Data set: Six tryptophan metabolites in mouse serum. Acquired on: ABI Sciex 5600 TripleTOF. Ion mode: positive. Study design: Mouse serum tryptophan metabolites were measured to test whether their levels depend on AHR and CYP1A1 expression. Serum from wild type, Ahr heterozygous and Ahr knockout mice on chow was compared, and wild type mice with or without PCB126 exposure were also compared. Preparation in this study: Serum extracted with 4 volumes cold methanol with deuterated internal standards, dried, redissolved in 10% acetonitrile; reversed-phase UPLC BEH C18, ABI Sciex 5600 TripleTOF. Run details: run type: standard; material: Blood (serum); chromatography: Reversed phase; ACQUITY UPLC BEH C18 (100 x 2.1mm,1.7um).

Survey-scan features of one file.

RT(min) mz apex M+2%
9.35 297.1678 7.7e1 -
9.35 181.0842 7.6e1 -
9.39 345.1865 7.3e1 -
9.39 225.1476 6.4e1 -
9.47 245.0990 1.8e2 -
9.47 393.2104 1.7e2 -
9.47 311.1461 1.6e2 -
9.47 195.1015 1.1e2 -
9.47 257.0970 9.8e1 -
9.47 279.1211 7.4e1 -
9.47 140.9622 5.7e1 -
9.51 255.1208 4.7e2 -
9.51 293.1964 3.7e2 -
9.51 101.9622 3.1e2 -
9.51 171.9922 2.5e2 -
9.51 383.2043 1.9e2 -
9.51 385.2208 1.6e2 -
9.51 341.0936 1.6e2 -
9.51 241.0725 1.5e2 -
9.51 279.0958 1.4e2 -
9.51 517.2985 1.4e2 -
9.51 234.0972 1.1e2 -
9.51 219.9001 1.1e2 -
9.51 214.9163 1.1e2 -
9.51 79.0210 9.6e1 -
9.51 54.4966 7.2e1 -
9.51 373.0994 7.0e1 -
9.51 324.2380 6.5e1 -
9.51 115.0751 6.4e1 -
9.54 275.1634 1.3e2 -
9.54 138.9754 1.1e2 -
9.54 221.1154 7.7e1 -
9.58 281.1379 8.5e1 -
9.58 218.9261 6.5e1 -
9.62 315.1776 6.6e2 -
9.62 238.1776 2.0e2 -
9.62 387.2326 1.7e2 -
9.66 525.3662 1.8e2 -
9.66 336.1298 1.6e2 -
9.66 294.8621 1.6e2 -
